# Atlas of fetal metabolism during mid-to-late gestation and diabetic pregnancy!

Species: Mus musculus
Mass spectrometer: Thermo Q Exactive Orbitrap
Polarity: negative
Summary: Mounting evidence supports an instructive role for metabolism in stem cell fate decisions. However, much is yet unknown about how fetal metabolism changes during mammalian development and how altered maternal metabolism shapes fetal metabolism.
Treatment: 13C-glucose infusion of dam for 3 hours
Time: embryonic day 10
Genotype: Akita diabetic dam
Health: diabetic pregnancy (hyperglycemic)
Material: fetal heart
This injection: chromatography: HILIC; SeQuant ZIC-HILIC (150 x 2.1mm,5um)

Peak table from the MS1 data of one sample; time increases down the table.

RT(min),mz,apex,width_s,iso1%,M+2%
9.39,826.7697,2.7e4,20,-,-
9.39,538.8184,2.7e4,24,-,-
9.39,212.0195,2.4e4,17,-,-
9.39,166.9744,2.2e4,24,-,-
9.39,185.1541,1.7e4,24,-,-
9.45,190.9509,1.3e5,17,-,-
9.45,198.0038,1.2e5,24,-,-
9.45,288.9285,7.8e4,14,-,-
9.45,132.9978,7.6e4,17,-,-
9.45,262.9963,7.5e4,20,-,-
9.45,137.0235,3.8e4,37,-,-
9.45,474.8121,3.5e4,41,-,-
9.45,428.8454,3.3e4,31,-,-
9.45,572.7893,3.3e4,34,-,-
9.45,182.9807,2.9e4,31,-,-
9.45,272.9474,2.1e4,14,-,-
9.50,289.0331,3.5e5,17,19,-
9.50,387.0099,1.9e5,20,15,-
9.50,377.0126,1.5e5,17,-,-
9.50,236.9024,1.2e5,68,-,-
9.50,402.9682,1.2e5,20,-,-
9.50,196.8941,1.0e5,65,-,-
9.50,406.0924,8.2e4,17,-,-
9.50,630.8189,7.5e4,27,-,-
9.50,484.9863,6.2e4,17,-,-
9.50,330.8703,5.0e4,68,-,-
9.50,255.9126,3.9e4,65,-,-
9.50,146.0084,3.8e4,20,-,-
9.50,378.8867,3.3e4,37,-,-
9.50,292.0431,3.3e4,13,-,-
9.50,436.8272,2.9e4,37,-,-
9.50,126.0185,2.6e4,13,-,-
9.50,256.9096,2.5e4,51,-,-
9.50,221.0300,2.2e4,37,-,-
9.50,548.8136,1.9e4,17,-,-
9.50,254.2489,1.8e4,155,-,-
9.50,160.0242,1.8e4,51,-,-
9.56,189.0509,2.7e5,17,-,-
9.56,198.9172,1.0e5,68,-,-
9.56,532.8423,8.7e4,34,-,-
9.56,394.8459,6.6e4,37,-,-
9.56,312.9774,6.5e4,17,-,-
9.56,406.0341,5.9e4,75,-,-
9.56,454.9314,4.5e4,17,-,-
9.56,524.8906,4.1e4,20,-,-
9.56,410.9544,4.0e4,17,-,-
9.56,250.9631,3.8e4,14,-,-
9.56,330.8793,3.8e4,65,-,-
9.56,184.9345,3.6e4,31,-,-
9.56,379.0187,3.6e4,24,-,-
9.56,535.0368,3.6e4,20,-,-
9.56,623.9695,1.9e4,20,-,-
9.62,571.0673,2.7e5,17,20,-
9.62,415.0364,2.4e5,20,-,-
9.62,258.9778,2.4e5,17,-,-
9.62,423.0223,2.3e5,17,-,-
9.62,356.9547,1.8e5,20,-,-
9.62,466.9994,1.8e5,17,-,-
9.62,182.9377,1.3e5,64,-,-
9.62,426.9137,1.2e5,24,-,-
9.62,289.1154,1.1e5,17,-,-
9.62,454.8383,8.3e4,34,-,-
9.62,434.8639,8.0e4,37,-,-
9.62,663.0243,7.1e4,20,-,-
9.62,128.9842,6.8e4,17,-,-
9.62,184.0008,6.8e4,17,-,-
9.62,304.9821,6.6e4,24,-,-
9.62,685.0068,6.1e4,20,-,-
9.62,422.0261,5.8e4,17,-,-
9.62,782.9838,5.4e4,17,-,-
9.62,184.9321,4.1e4,79,-,-
9.62,424.9505,3.9e4,24,-,-
9.62,411.9955,3.8e4,17,-,-
9.62,314.8931,3.4e4,75,-,-
9.62,280.9098,3.1e4,51,-,-
9.62,387.0926,2.9e4,13,-,-
9.62,522.9270,2.6e4,17,-,-
9.62,519.1898,2.3e4,20,-,-
9.62,525.9932,2.1e4,41,-,-
9.62,574.7968,2.0e4,17,-,-
9.62,195.0505,1.8e4,52,-,-
9.62,94.9691,1.8e4,72,-,-
9.62,256.9175,1.3e4,20,-,-
9.67,404.0139,3.3e5,17,13,-
9.67,361.0082,3.3e5,17,10,-
9.67,391.0269,1.8e5,17,16,-
9.67,282.0203,1.5e5,17,31,-
9.67,346.9476,1.4e5,27,-,-
9.67,328.9370,1.2e5,24,-,-
9.67,280.9816,9.5e4,20,-,-
9.67,326.9733,7.4e4,24,-,-
9.67,207.0041,6.4e4,45,-,-
9.67,293.9692,5.9e4,20,-,-
9.67,356.8614,5.8e4,55,-,-
9.67,364.9579,5.1e4,27,-,-
9.67,135.0341,5.0e4,31,-,-
9.67,232.9021,4.5e4,72,-,-
9.67,95.0238,4.4e4,24,-,-
9.67,207.0460,4.2e4,17,-,-
9.67,299.0442,3.9e4,17,-,-
9.67,587.0297,3.7e4,17,-,-
9.67,358.8868,3.4e4,48,-,-
9.67,134.9875,3.1e4,24,-,-
9.67,207.0224,2.7e4,17,-,-
9.67,252.0181,1.8e4,17,-,-
9.67,476.8201,1.8e4,38,-,-
9.73,124.0063,2.3e5,24,-,-
9.73,402.9948,1.6e5,20,17,-
9.73,263.4754,1.1e5,24,24,-
9.73,336.8872,9.8e4,51,-,-
9.73,152.0012,9.5e4,20,-,-
9.73,603.9652,6.4e4,23,-,-
9.73,197.0197,6.1e4,27,-,-
9.73,135.0463,5.9e4,20,-,-
9.73,228.9962,5.7e4,27,-,-
9.73,390.9544,5.5e4,23,-,-
9.73,232.8932,5.2e4,72,-,-
9.73,203.0190,4.9e4,20,-,-
9.73,135.0706,3.7e4,34,-,-
9.73,216.9155,3.6e4,55,-,-
9.73,723.9155,3.6e4,13,-,-
9.73,184.9524,3.5e4,33,-,-
9.73,135.0331,3.1e4,34,-,-
9.73,500.9716,3.1e4,17,-,-
9.73,211.0009,3.0e4,14,-,-
9.73,176.0191,2.9e4,14,-,-
9.73,417.0206,2.8e4,24,-,-
9.73,180.0042,2.5e4,48,-,-
9.73,434.8508,2.4e4,65,-,-
9.73,163.0142,2.2e4,34,-,-
9.73,352.8615,1.9e4,41,-,-
9.78,425.0808,2.4e5,17,14,-
9.78,527.9566,1.8e5,24,24,15
9.78,201.9809,1.1e5,20,-,-
9.78,317.0989,9.0e4,17,-,-
9.78,319.0434,7.9e4,34,-,-
9.78,415.0759,6.8e4,17,-,-
9.78,523.0570,6.8e4,13,-,-
9.78,460.0276,6.6e4,20,-,-
9.78,426.0228,6.3e4,30,-,-
9.78,536.0683,5.5e4,17,-,-
9.78,184.9672,5.5e4,34,-,-
9.78,138.0298,4.1e4,17,-,-
9.78,182.0203,3.5e4,44,-,-
9.78,310.9883,2.9e4,27,-,-
9.78,625.9465,2.9e4,24,-,-
9.78,625.9354,2.8e4,20,-,-
9.78,407.0102,2.7e4,17,-,-
9.78,332.8903,2.3e4,34,-,-
9.78,309.0609,1.7e4,55,-,-
9.78,135.0357,1.6e4,20,-,-
9.78,213.0070,1.5e4,13,-,-
9.84,198.9878,3.6e5,20,7,-
9.84,175.0352,3.5e5,17,19,-
9.84,132.0292,1.4e5,27,11,-
9.84,314.8802,9.1e4,48,-,-
9.84,154.9976,8.9e4,27,-,-
9.84,273.0131,5.3e4,17,-,-
9.84,272.9239,3.7e4,55,-,-
9.84,210.0040,3.2e4,27,-,-
9.84,231.0869,2.4e4,24,-,-
9.84,164.9853,2.2e4,20,-,-
9.84,647.9161,1.9e4,17,-,-
9.90,184.9847,3.2e5,21,7,-
9.90,265.0426,2.2e5,17,-,-
9.90,262.0325,2.2e5,17,-,-
9.90,454.9762,1.5e5,17,-,-
9.90,467.0440,9.5e4,17,-,-
9.90,476.9583,8.4e4,17,-,-
9.90,393.0076,8.3e4,14,-,-
9.90,416.9661,7.6e4,17,-,-
9.90,519.0517,7.3e4,10,-,-
9.90,360.0095,7.1e4,17,-,-
9.90,363.0196,6.4e4,17,-,-
9.90,574.9362,4.8e4,20,-,-
9.90,187.9949,4.5e4,17,-,-
9.90,282.9624,3.9e4,17,-,-
9.90,336.9998,3.8e4,21,-,-
9.90,264.0393,3.4e4,14,-,-
9.90,742.0683,3.3e4,14,-,-
9.90,496.9321,3.2e4,14,-,-
9.90,388.9656,3.0e4,31,-,-
9.90,498.9409,2.9e4,14,-,-
9.90,281.0044,2.7e4,14,-,-
9.90,447.0310,2.2e4,21,-,-
9.90,250.0104,2.1e4,58,-,-
9.90,350.9010,1.5e4,24,-,-
9.90,156.9479,1.3e4,28,-,-
9.95,378.9811,1.2e5,21,-,-
9.95,155.0088,1.2e5,21,-,-
9.95,215.0556,5.4e4,21,-,-
9.95,160.9611,4.3e4,21,-,-
9.95,241.0595,3.6e4,28,-,-
9.95,262.9629,3.3e4,17,-,-
9.95,274.8722,3.0e4,17,-,-
9.95,230.9966,2.4e4,17,-,-
9.95,179.0203,1.9e4,28,-,-
9.95,335.1015,1.4e4,28,-,-
10.01,225.0149,1.3e5,28,-,-
10.01,274.1410,1.0e5,21,-,-
